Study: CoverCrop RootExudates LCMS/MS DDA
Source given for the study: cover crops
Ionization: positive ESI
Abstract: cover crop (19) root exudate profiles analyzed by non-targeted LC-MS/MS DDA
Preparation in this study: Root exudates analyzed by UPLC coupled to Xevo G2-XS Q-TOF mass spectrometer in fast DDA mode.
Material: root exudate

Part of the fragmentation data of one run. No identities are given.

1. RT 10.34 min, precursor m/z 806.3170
364.336 81
453.162 53
453.193 72
573.192 84
618.313 57
677.771 100
711.285 63
720.291 49
743.378 76
788.477 63

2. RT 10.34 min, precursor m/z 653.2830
123.085 32
131.074 31
370.187 29
376.313 27
376.326 72
525.318 42
543.183 31
635.312 43
636.249 40
653.280 100

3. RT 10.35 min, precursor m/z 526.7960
117.115 2
225.208 2
234.164 4
249.222 3
269.153 1
333.080 2
371.805 2
413.314 2
486.227 2
487.235 100

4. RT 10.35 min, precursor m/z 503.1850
101.119 52
138.130 42
205.062 56
279.293 46
295.178 43
380.126 54
381.133 100
421.136 46
457.308 61
459.252 77

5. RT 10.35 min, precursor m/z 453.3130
83.085 14
95.082 11
153.038 14
201.109 19
256.220 21
280.171 16
299.071 10
371.166 100
372.163 16
435.333 25

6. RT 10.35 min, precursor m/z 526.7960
194.087 2
220.942 2
255.135 2
398.232 2
438.336 3
453.761 2
469.210 2
484.244 2
486.300 2
487.235 100

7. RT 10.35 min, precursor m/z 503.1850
223.092 67
261.216 62
321.178 57
333.249 100
362.208 55
380.112 82
380.125 67
383.264 58
418.270 95
433.248 77

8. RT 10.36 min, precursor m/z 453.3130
260.166 10
309.186 9
358.889 10
361.247 11
371.165 100
372.178 15
395.190 10
412.256 14
413.194 16
453.310 35

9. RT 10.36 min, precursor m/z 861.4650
269.248 2
491.092 2
552.254 2
723.194 2
775.306 2
815.449 2
818.766 3
826.258 4
853.433 2
861.466 100

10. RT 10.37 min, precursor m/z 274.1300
96.027 23
133.097 10
142.073 10
157.038 12
203.088 10
218.201 12
233.120 10
245.146 26
259.137 100
260.136 34

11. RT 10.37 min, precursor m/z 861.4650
171.108 2
239.222 1
297.133 1
395.195 2
508.106 2
643.326 2
697.992 2
779.334 2
834.401 1
861.461 100

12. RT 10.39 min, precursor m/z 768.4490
175.095 85
219.134 59
255.159 72
277.225 63
395.193 100
396.187 63
397.184 91
473.802 56
632.768 77
697.191 94

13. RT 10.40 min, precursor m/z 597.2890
299.357 77
305.102 70
336.870 61
359.306 68
395.190 74
431.336 56
435.210 53
449.302 100
508.175 51
534.279 72

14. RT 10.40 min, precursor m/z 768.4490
146.072 14
219.134 11
321.243 18
395.187 100
396.187 41
397.182 14
397.203 22
603.423 12
741.410 11
768.441 34

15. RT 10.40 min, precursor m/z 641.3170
312.989 42
374.221 90
493.322 71
501.362 100
511.403 45
551.334 67
560.267 69
563.355 45
565.259 45
582.523 67

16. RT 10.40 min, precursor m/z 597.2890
141.019 19
233.114 14
305.101 12
395.189 18
449.288 50
464.134 14
488.267 21
554.314 14
565.244 12
597.292 100

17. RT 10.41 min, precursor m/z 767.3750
264.100 2
363.276 2
395.185 100
396.190 8
396.207 5
456.196 3
514.263 2
601.393 2
654.693 2
767.382 35

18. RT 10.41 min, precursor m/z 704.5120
146.096 7
312.122 7
336.248 9
395.189 6
547.272 5
563.499 100
563.523 60
564.517 18
601.214 6
601.855 9

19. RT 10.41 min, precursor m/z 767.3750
333.216 2
395.186 100
396.190 19
397.187 6
473.248 3
525.274 3
704.395 2
724.418 2
749.495 2
767.383 37

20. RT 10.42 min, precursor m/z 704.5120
275.152 7
279.125 7
279.198 9
301.077 5
308.243 6
386.132 7
497.018 7
563.503 100
564.514 43
663.418 7

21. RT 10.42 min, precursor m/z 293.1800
81.075 43
85.069 38
91.051 41
95.045 80
95.052 100
119.088 61
150.027 32
168.128 39
175.158 57
249.073 44

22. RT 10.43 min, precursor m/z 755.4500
133.086 61
435.250 66
490.146 54
496.189 85
627.636 47
695.421 100
711.405 58
714.253 47
715.359 61
737.329 51

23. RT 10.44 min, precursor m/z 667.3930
324.137 81
368.143 67
369.126 83
389.178 65
410.240 61
468.663 69
524.204 61
525.367 72
606.296 65
627.320 100

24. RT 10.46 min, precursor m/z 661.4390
87.047 91
355.264 61
432.296 100
439.213 68
498.226 74
531.844 65
541.823 75
621.226 90
626.351 61
643.279 77

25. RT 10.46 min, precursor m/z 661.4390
133.102 56
142.161 54
163.071 54
232.067 100
486.176 61
498.411 97
565.242 56
605.419 59
616.394 49
652.565 73

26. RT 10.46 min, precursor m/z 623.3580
188.053 28
207.140 29
251.084 20
309.154 34
363.036 23
529.269 22
581.226 25
583.324 31
601.380 32
623.359 100

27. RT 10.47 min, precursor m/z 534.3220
100.113 58
228.097 56
232.092 52
252.901 69
411.157 100
424.081 62
435.280 96
446.275 56
456.240 98
494.224 62

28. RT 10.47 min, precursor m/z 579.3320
185.134 50
233.063 44
242.130 44
342.210 45
343.150 100
431.346 44
475.320 47
533.488 45
562.385 68
569.674 45

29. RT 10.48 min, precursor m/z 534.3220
112.044 72
125.023 51
161.137 54
268.204 72
287.055 53
335.038 51
411.132 82
412.141 61
473.249 100
493.283 56

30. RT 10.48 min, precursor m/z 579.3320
154.090 45
175.143 59
244.144 36
251.077 100
342.872 42
345.190 76
393.306 37
408.299 33
535.281 67
540.266 36

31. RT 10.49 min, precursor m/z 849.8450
115.077 5
203.181 5
215.169 5
299.116 4
385.159 5
470.106 5
540.233 4
571.412 6
810.323 6
849.839 100

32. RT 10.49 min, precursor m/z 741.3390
143.045 44
161.094 75
341.027 81
395.200 65
420.189 88
461.320 79
568.098 74
643.355 100
699.340 81
719.073 61

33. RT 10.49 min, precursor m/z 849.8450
233.193 5
281.099 4
305.235 3
507.315 4
695.270 3
715.714 4
720.110 3
754.809 5
832.615 3
849.843 100

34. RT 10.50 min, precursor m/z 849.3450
175.139 7
215.162 7
291.223 8
340.095 5
363.181 5
458.229 8
472.185 4
474.301 6
525.192 7
849.341 100

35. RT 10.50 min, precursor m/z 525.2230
131.060 16
269.179 15
309.264 17
389.285 24
422.374 22
445.289 100
446.293 21
455.281 16
465.455 20
482.245 26

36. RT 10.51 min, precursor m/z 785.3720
183.186 20
416.285 9
445.215 10
480.253 9
578.831 8
648.443 8
699.328 8
739.416 8
758.296 9
785.382 100

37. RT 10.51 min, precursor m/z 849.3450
117.093 22
121.107 14
207.138 14
531.258 29
574.428 15
620.664 14
688.507 13
763.297 14
797.286 13
849.342 100

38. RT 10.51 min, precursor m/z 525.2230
89.060 46
100.116 31
133.083 41
293.948 31
402.268 32
406.054 33
443.274 37
445.280 100
446.297 30
508.453 34

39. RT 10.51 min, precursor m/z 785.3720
111.081 9
222.131 7
271.700 8
369.144 9
441.225 12
478.124 7
659.279 7
703.298 8
740.459 7
785.369 100

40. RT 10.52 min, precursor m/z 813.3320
192.974 23
429.322 19
531.260 27
590.969 20
632.247 24
640.452 24
667.179 50
769.237 22
813.322 45
813.340 100

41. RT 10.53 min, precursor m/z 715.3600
89.059 45
230.251 45
325.139 60
383.166 49
490.276 79
528.301 92
581.178 49
641.892 100
687.456 56
707.970 97

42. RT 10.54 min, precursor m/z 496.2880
117.061 48
159.081 43
220.148 88
252.948 59
265.192 59
328.087 100
336.962 67
389.712 57
413.415 72
455.324 85

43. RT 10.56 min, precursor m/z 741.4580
419.145 98
554.943 100
601.294 65
602.327 85
621.265 72
654.998 78
684.393 96
700.191 65
702.315 70
711.724 76

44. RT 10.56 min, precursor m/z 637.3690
140.071 61
275.203 75
341.328 65
369.198 57
419.320 61
438.166 55
573.190 100
591.323 71
620.096 94
620.211 67

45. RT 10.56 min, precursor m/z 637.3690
193.091 100
407.227 78
434.215 83
438.227 75
495.194 70
497.463 68
545.196 95
555.282 65
591.405 63
601.302 98

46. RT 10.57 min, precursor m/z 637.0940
237.236 57
244.873 100
341.209 58
363.013 64
415.134 58
467.209 57
591.324 87
591.383 89
592.333 94
619.404 81

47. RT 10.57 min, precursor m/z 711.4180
184.076 6
214.955 6
233.118 8
258.121 6
271.169 5
665.124 6
665.427 5
693.511 5
695.334 10
711.428 100

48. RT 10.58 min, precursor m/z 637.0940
159.066 74
240.848 38
293.219 40
325.216 72
338.036 44
472.169 41
516.194 46
540.758 42
578.492 100
620.491 40

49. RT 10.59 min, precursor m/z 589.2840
117.058 49
217.050 61
314.220 70
352.148 75
447.183 46
480.948 82
480.990 51
518.377 60
538.965 60
548.267 100

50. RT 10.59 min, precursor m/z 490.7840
100.110 49
109.102 49
219.148 100
249.022 51
269.145 43
357.081 86
364.289 52
420.308 46
432.206 66
451.250 62

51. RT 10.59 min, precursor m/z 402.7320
90.925 33
105.078 53
107.089 64
144.989 42
211.065 38
220.104 44
279.213 33
287.147 56
293.820 52
366.408 100

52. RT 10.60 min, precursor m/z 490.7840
102.070 42
205.130 100
220.969 42
248.098 40
281.087 36
321.242 40
335.212 47
348.260 44
394.302 36
451.268 45

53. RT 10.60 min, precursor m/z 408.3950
145.111 9
225.149 12
288.174 6
308.340 8
322.228 8
326.344 100
327.340 15
367.219 18
368.207 8
391.206 10

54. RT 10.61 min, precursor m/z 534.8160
222.112 71
284.845 100
346.143 61
377.300 67
420.940 76
472.362 67
476.387 67
488.221 61
494.364 61
495.322 92

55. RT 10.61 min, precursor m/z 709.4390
230.044 46
237.093 55
258.091 62
299.196 57
406.314 69
416.695 66
568.427 100
617.264 46
625.262 54
659.478 68

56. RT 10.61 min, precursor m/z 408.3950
83.088 11
107.048 6
111.118 7
214.121 6
226.903 9
284.209 6
308.343 6
326.345 100
327.347 12
337.162 8

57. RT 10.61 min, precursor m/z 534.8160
123.080 54
134.093 70
232.167 52
244.176 83
267.122 68
292.197 79
332.107 68
333.202 54
425.216 62
472.355 100

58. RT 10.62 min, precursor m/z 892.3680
176.875 2
408.147 2
503.191 2
573.302 3
763.309 3
777.371 3
797.385 3
852.527 2
876.623 2
892.366 100

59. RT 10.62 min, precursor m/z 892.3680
197.072 2
282.120 6
499.110 3
551.378 2
647.029 2
763.791 3
787.359 2
829.206 3
881.795 2
892.364 100

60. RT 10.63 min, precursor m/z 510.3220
104.106 2
104.114 2
137.108 2
301.212 2
311.296 100
312.298 30
363.141 2
428.142 2
430.393 2
493.291 5

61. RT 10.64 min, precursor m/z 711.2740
368.147 59
393.177 35
453.168 35
483.748 36
625.248 63
625.779 100
626.247 60
628.305 42
631.109 42
646.862 37

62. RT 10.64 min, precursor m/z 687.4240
217.047 45
231.189 44
411.186 66
487.191 44
547.476 100
589.315 50
633.254 55
646.274 45
648.323 55
671.510 52

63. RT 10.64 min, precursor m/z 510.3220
164.130 4
205.151 4
244.099 6
311.293 100
312.299 12
312.310 12
406.927 4
430.395 6
449.318 4
493.300 5

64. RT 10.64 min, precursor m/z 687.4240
245.109 63
265.110 70
321.159 95
459.235 52
471.162 70
503.321 90
529.867 100
563.196 68
617.836 100
645.381 60

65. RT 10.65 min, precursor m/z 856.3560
326.070 6
393.007 6
508.236 8
527.177 6
698.881 17
713.386 12
727.290 7
729.448 5
816.304 6
856.350 100

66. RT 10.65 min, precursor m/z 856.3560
217.034 4
310.967 9
424.065 4
542.303 4
589.221 4
644.265 5
720.258 5
754.315 9
814.771 4
856.350 100

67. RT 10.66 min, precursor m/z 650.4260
97.105 8
125.006 11
184.068 31
184.077 100
248.030 12
326.301 7
339.230 6
582.343 7
609.249 10
650.416 47

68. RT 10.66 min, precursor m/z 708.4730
175.035 43
194.972 40
304.071 48
331.178 32
403.113 45
405.351 33
494.262 50
496.353 31
541.363 100
569.459 37

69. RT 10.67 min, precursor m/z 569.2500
132.089 61
177.116 54
189.048 62
309.214 100
354.233 92
355.078 85
401.236 56
458.338 61
482.185 74
489.309 80

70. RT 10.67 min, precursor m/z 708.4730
277.221 40
320.229 57
326.310 57
435.230 44
469.874 44
530.380 60
615.398 40
650.150 67
668.200 69
672.326 100

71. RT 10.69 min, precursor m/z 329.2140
109.099 100
119.088 95
165.074 60
171.039 88
177.126 52
189.071 50
217.182 50
253.116 83
254.937 52
312.191 52

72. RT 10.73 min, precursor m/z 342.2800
107.090 61
160.065 36
169.138 36
194.052 30
236.145 44
270.138 46
301.071 100
301.084 93
302.255 35
324.173 45

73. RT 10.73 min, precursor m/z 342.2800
116.064 100
192.965 24
205.091 25
218.130 25
226.079 28
227.184 29
257.203 35
269.145 62
299.136 39
301.112 27

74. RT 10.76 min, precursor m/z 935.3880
593.469 2
624.033 2
683.253 2
692.740 2
753.348 2
797.344 2
865.335 2
869.509 2
872.403 2
935.384 100

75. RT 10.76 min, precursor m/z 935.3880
281.106 9
553.487 10
628.829 14
771.432 9
797.820 10
806.083 8
813.368 9
883.352 15
928.501 11
935.400 100

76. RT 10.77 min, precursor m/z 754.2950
375.315 7
523.205 4
610.320 5
625.235 5
626.261 5
628.247 5
668.776 10
697.155 4
714.153 7
754.303 100

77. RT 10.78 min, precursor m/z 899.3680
151.044 7
280.893 9
535.405 8
569.175 8
580.280 6
648.247 7
768.604 7
840.426 7
890.335 14
899.371 100

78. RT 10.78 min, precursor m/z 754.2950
281.109 29
367.134 9
453.173 11
479.200 8
631.266 8
668.298 14
711.296 13
711.314 11
711.809 43
754.300 100

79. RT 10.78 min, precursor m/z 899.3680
170.094 4
366.190 4
511.220 4
562.381 3
725.416 4
817.891 3
858.212 6
858.953 3
897.796 16
899.368 100

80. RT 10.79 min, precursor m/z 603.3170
181.110 96
278.257 66
333.256 73
387.189 100
393.208 71
405.213 62
415.205 73
480.093 68
561.241 88
580.832 66

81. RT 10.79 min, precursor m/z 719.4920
223.189 6
342.180 5
385.180 6
391.163 7
541.292 5
561.441 4
578.528 6
596.337 6
680.354 5
719.498 100

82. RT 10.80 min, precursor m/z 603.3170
103.042 42
133.095 52
151.074 55
277.212 80
377.276 100
464.361 67
476.223 44
542.189 44
586.298 66
587.429 42

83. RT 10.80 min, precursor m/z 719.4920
220.177 9
282.866 11
293.009 9
416.126 9
487.205 12
490.265 14
502.849 11
517.311 13
578.538 15
719.501 100

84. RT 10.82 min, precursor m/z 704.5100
163.164 9
166.098 5
233.248 6
385.186 4
454.292 3
563.507 100
564.496 13
564.515 35
591.214 3
682.885 3

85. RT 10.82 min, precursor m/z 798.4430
281.804 8
361.126 4
453.181 4
559.599 4
626.209 5
638.300 4
724.940 4
781.315 4
781.367 4
798.442 100

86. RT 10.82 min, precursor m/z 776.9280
89.064 7
175.111 4
310.861 5
576.249 7
619.329 12
697.243 4
710.188 4
736.268 4
768.997 5
776.927 100

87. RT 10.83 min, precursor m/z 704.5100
279.204 3
305.121 3
373.220 4
416.790 2
516.227 2
544.322 3
560.655 4
563.474 2
563.509 100
564.511 33

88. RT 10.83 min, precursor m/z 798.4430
221.078 4
281.048 11
585.374 4
603.846 6
711.422 5
716.788 8
716.954 4
753.432 9
790.896 5
798.442 100

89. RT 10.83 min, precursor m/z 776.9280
314.752 3
389.166 3
429.924 3
481.287 2
507.143 3
562.638 2
619.150 3
628.799 2
687.584 6
776.932 100

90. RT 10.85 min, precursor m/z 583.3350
128.079 58
305.247 100
385.170 67
446.309 58
462.305 60
474.254 79
500.244 58
511.790 72
512.264 58
555.202 89

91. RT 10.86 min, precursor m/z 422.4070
100.044 10
115.078 10
127.046 17
146.100 8
233.118 10
335.023 8
340.362 100
341.368 10
381.240 23
405.230 8

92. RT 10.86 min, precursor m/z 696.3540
105.074 36
133.091 32
157.122 38
259.138 28
385.263 42
407.202 33
554.441 100
578.274 32
593.144 32
666.369 69

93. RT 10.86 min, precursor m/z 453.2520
110.037 72
114.101 56
260.128 87
271.164 83
307.238 100
370.172 67
371.005 65
371.158 80
386.161 72
413.283 67

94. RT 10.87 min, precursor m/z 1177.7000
221.059 37
241.134 47
537.473 70
595.338 37
754.937 86
876.772 100
1090.366 49
1095.997 42
1157.142 44
1165.513 53

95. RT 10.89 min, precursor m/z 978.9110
295.181 92
309.197 95
355.215 68
369.435 74
574.736 100
763.813 89
824.728 68
862.874 68
900.249 68
957.891 68

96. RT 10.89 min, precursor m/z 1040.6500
105.051 38
133.078 74
529.326 41
637.821 40
823.610 40
829.497 38
848.807 38
969.559 43
1023.590 92
1024.612 100

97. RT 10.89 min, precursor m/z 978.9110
382.166 12
767.255 14
825.552 23
827.298 12
847.334 13
875.516 37
885.419 14
935.383 15
958.956 15
978.925 100

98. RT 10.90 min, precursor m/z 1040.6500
211.053 21
329.177 21
433.261 24
527.381 21
670.110 26
919.319 21
964.419 30
1006.898 21
1023.605 58
1040.656 100

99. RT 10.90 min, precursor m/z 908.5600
133.086 78
133.094 32
373.223 38
385.186 26
580.119 40
787.467 100
788.465 34
891.543 36
892.531 86
908.550 75

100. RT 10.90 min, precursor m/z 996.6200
133.090 41
134.093 65
175.144 38
357.225 100
506.298 54
722.319 41
749.406 62
875.495 62
905.254 67
980.578 52

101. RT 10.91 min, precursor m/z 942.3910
213.056 8
358.253 9
496.202 6
796.179 6
798.257 7
834.997 12
892.849 8
901.072 7
903.261 6
942.380 100

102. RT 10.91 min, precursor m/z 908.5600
133.083 15
133.092 26
177.118 30
329.196 16
330.206 17
673.133 16
788.468 19
891.539 32
892.530 32
908.558 100

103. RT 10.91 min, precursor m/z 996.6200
133.082 10
255.158 9
405.190 6
477.278 12
717.354 7
876.114 12
915.419 10
951.824 5
979.570 8
996.609 100

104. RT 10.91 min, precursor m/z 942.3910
513.339 7
796.413 8
799.558 9
812.348 7
843.464 9
847.937 6
875.509 6
903.393 7
924.852 7
942.389 100

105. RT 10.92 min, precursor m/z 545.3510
105.067 88
240.142 44
276.164 42
312.133 47
383.213 100
485.390 53
488.114 74
505.267 52
510.521 45
528.369 45

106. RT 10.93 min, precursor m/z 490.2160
151.117 76
237.122 65
247.107 74
263.124 100
377.251 74
390.298 65
431.286 88
439.359 76
449.317 88
450.260 76

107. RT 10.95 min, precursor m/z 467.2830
210.042 6
231.069 4
313.293 5
343.219 4
350.183 4
385.179 100
385.206 3
386.168 5
386.183 13
450.304 7

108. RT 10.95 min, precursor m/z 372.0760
73.049 32
122.055 9
180.075 9
266.999 100
267.999 26
268.978 10
282.055 10
311.305 8
331.260 9
355.075 13

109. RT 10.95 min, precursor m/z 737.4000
160.010 6
207.069 4
215.089 4
286.880 5
492.292 4
558.155 4
594.398 5
720.450 4
724.440 6
737.410 100

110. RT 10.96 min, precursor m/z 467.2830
133.084 3
176.142 3
205.125 3
226.953 4
344.812 3
385.179 100
385.198 19
386.183 26
423.250 6
450.097 4

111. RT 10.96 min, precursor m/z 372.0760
73.047 34
157.014 13
267.000 100
267.023 17
268.003 37
269.000 31
281.057 11
282.056 23
355.078 35
357.076 13

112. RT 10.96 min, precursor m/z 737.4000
125.053 4
240.241 3
283.264 3
373.756 3
374.129 3
447.237 6
512.393 5
627.251 3
653.300 9
737.409 100

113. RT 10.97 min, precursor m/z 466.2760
224.942 9
224.953 8
294.100 5
383.199 7
385.178 100
385.194 18
416.762 6
422.214 5
422.230 19
423.247 8

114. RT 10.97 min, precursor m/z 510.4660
133.085 11
143.116 18
177.112 11
255.231 11
256.263 100
257.259 10
281.252 29
298.357 9
385.178 22
386.183 11

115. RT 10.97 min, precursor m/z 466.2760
209.136 3
224.942 6
282.330 3
306.111 4
385.179 100
386.182 4
422.225 9
423.241 6
449.289 7
466.275 3

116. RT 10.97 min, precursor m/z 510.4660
207.076 6
256.256 30
256.268 100
257.271 6
265.102 7
281.252 19
284.308 6
385.178 12
412.812 8
485.929 6

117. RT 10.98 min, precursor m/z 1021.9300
455.188 4
549.421 7
673.284 10
681.419 9
698.266 4
893.344 6
940.858 6
953.700 4
969.862 5
1021.940 100

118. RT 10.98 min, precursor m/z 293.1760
96.055 68
98.063 92
121.061 74
121.072 100
156.134 47
169.916 68
176.004 79
236.148 62
238.135 70
250.165 94
